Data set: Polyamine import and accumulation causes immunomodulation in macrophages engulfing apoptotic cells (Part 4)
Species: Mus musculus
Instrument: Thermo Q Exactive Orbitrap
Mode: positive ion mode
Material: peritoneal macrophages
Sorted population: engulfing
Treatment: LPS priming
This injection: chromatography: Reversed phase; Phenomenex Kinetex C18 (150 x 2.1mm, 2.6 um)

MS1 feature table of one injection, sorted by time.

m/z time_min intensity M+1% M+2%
266.937 3.87 1.3e6 - -
327.932 3.87 2.4e5 - -
178.122 3.87 1.7e5 - -
188.957 3.87 1.5e5 - -
295.918 3.88 2.5e5 - -
198.010 3.88 2.1e5 - -
381.985 3.88 1.9e5 - -
116.036 3.88 1.7e5 - -
190.957 3.88 1.6e5 - -
114.519 3.88 2.2e5 - -
179.990 3.88 1.3e5 - -
169.088 3.89 2.1e5 - -
211.135 3.89 3.1e5 - -
238.942 3.89 2.7e5 - -
218.984 3.89 1.7e5 - -
157.028 3.89 1.5e5 - -
173.030 3.90 6.2e5 - -
254.915 3.90 3.9e5 - -
281.913 3.90 3.9e5 - -
194.117 3.90 3.4e5 - -
85.068 3.90 2.5e5 - -
354.840 3.90 2.3e5 - -
209.120 3.90 2.2e5 - -
412.867 3.90 1.2e5 - -
297.955 3.90 1.1e5 - -
98.985 3.90 4.9e5 - -
194.096 3.90 3.5e5 - -
329.029 3.90 2.2e5 - -
152.082 3.91 2.1e5 - -
313.907 3.91 1.5e5 - -
218.033 3.92 1.6e5 - -
196.997 3.92 1.3e5 - -
159.084 3.92 1.2e5 - -
199.029 3.92 3.9e5 - -
191.978 3.92 1.6e5 - -
84.067 3.93 1.8e5 - -
189.979 3.93 3.2e5 - -
126.066 3.93 1.3e5 - -
182.017 3.93 1.2e5 - -
150.056 3.94 1.8e5 - -
387.813 3.94 1.2e5 - -
87.510 3.95 1.1e5 - -
112.520 3.95 9.7e5 - -
173.956 3.95 3.4e5 - -
291.998 3.95 3.0e5 - -
115.123 3.95 2.9e5 - -
231.993 3.95 2.2e5 - -
171.034 3.95 1.9e5 - -
90.092 3.95 1.4e5 - -
154.983 3.96 1.0e6 - -
182.977 3.96 8.3e5 - -
222.016 3.96 7.4e5 - -
308.857 3.96 4.7e5 - -
72.938 3.96 4.4e5 - -
96.961 3.96 3.9e5 - -
199.975 3.96 3.8e5 - -
461.813 3.96 3.1e5 - -
310.854 3.96 3.1e5 - -
129.959 3.96 3.0e5 - -
171.959 3.96 2.7e5 - -
156.994 3.96 2.7e5 - -
67.996 3.96 2.2e5 - -
147.983 3.96 2.0e5 - -
184.485 3.96 1.8e5 - -
249.938 3.96 1.5e5 - -
487.961 3.96 1.1e5 - -
180.159 3.96 1.1e5 - -
111.023 3.96 1.0e6 - -
133.927 3.96 1.9e5 - -
105.954 3.96 1.5e5 - -
112.956 3.96 1.2e5 - -
316.891 3.97 3.3e5 - -
109.517 3.97 1.2e5 - -
247.943 3.97 1.1e5 - -
98.016 3.97 1.8e5 - -
386.873 3.98 1.8e5 - -
197.013 3.98 1.5e5 - -
206.020 3.98 1.2e5 - -
185.492 3.98 4.0e5 - -
127.023 3.98 3.3e5 - -
102.067 3.98 3.1e5 - -
395.794 3.98 2.9e5 - -
137.998 3.98 2.1e5 - -
89.002 3.98 2.0e5 - -
293.999 3.98 1.9e5 - -
135.530 3.99 1.4e6 - -
320.883 3.99 7.5e5 - -
277.859 3.99 2.3e5 - -
89.071 3.99 2.1e5 - -
119.026 3.99 1.2e6 - -
97.969 3.99 1.2e6 - -
182.992 3.99 7.2e5 - -
223.014 3.99 2.5e5 - -
98.962 3.99 2.1e5 - -
288.890 3.99 1.4e5 - -
211.016 4.00 2.7e5 - -
117.024 4.00 1.7e5 - -
113.959 4.00 1.5e5 - -
208.970 4.00 1.3e5 - -
396.902 4.00 3.1e5 - -
